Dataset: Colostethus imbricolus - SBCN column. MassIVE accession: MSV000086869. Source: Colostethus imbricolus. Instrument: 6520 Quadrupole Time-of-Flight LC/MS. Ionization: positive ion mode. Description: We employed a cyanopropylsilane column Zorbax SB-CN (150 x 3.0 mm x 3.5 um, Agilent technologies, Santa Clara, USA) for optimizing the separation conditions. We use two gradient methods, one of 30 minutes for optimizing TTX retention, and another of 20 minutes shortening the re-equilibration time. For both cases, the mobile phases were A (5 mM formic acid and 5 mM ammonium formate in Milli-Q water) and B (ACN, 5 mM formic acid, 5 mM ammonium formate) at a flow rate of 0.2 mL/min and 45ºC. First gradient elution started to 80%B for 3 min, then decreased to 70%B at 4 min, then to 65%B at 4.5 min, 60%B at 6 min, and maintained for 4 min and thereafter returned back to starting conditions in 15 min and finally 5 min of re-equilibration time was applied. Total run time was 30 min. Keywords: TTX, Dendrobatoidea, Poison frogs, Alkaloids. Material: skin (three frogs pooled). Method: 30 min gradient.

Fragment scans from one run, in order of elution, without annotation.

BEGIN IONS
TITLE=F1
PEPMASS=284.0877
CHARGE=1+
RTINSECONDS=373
114.093 100
96.082 49
79.057 32
43.054 32
80.052 32
79.101 6
69.066 5
113.913 4
133.153 4
80.097 4
114.981 3
END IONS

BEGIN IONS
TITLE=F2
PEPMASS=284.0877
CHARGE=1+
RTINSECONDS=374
114.094 100
79.055 24
96.082 13
80.063 9
70.077 9
206.185 8
94.063 8
69.071 5
275.245 3
80.093 3
END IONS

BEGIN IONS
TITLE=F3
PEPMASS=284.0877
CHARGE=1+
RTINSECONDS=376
114.090 100
96.082 20
97.085 11
77.037 11
68.058 7
206.206 4
80.065 2
END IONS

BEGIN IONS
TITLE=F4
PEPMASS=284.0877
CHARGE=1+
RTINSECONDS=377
114.092 100
69.075 70
97.064 34
41.037 34
73.065 33
206.200 25
60.083 18
96.080 15
55.058 12
137.093 6
79.051 5
END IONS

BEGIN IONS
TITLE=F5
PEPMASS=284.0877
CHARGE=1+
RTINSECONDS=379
114.093 100
96.078 29
220.208 16
113.103 13
70.076 13
209.169 12
97.063 9
116.044 5
227.185 4
96.130 3
113.138 2
END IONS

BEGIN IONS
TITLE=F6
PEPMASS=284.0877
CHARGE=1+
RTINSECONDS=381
114.093 100
56.057 29
69.070 23
85.064 18
96.080 17
266.102 15
86.096 9
113.109 8
69.094 6
84.084 5
206.193 4
113.145 3
END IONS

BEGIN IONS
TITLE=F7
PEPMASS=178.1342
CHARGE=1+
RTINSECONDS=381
133.078 100
176.111 56
94.067 45
123.084 37
79.054 28
133.134 14
133.179 10
67.065 9
176.179 5
END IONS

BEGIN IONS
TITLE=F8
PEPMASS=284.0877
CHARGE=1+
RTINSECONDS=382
69.071 100
114.092 98
113.104 61
44.015 46
96.087 44
60.082 12
71.083 6
58.060 4
END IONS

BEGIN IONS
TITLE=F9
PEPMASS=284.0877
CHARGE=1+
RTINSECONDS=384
114.089 100
69.072 58
79.052 22
44.063 15
206.193 11
211.019 4
211.053 3
END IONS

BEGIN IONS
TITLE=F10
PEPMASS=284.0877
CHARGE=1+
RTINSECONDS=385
96.081 100
114.093 59
79.054 44
69.074 32
44.014 26
56.058 18
164.144 14
86.098 9
113.884 7
115.925 6
255.092 4
113.121 3
44.061 2
209.164 2
END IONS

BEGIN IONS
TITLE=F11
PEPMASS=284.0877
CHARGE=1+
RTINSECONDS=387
114.088 100
69.067 22
71.088 22
96.077 15
79.054 10
55.015 7
220.201 6
69.092 6
72.079 5
114.157 4
96.104 4
43.061 3
END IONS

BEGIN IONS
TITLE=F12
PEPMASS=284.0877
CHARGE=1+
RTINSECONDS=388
114.092 100
69.071 79
227.168 60
122.070 41
43.054 35
79.055 26
115.092 15
113.104 14
227.215 13
114.977 9
229.252 9
56.045 8
79.103 5
END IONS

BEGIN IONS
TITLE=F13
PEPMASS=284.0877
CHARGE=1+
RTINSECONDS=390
114.093 100
67.056 32
150.132 26
96.078 21
77.039 19
55.016 15
268.088 13
67.080 6
55.037 5
150.189 4
END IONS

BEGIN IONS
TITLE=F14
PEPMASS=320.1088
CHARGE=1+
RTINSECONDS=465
45.033 100
73.032 41
209.098 24
119.086 23
119.103 15
268.255 5
209.164 5
END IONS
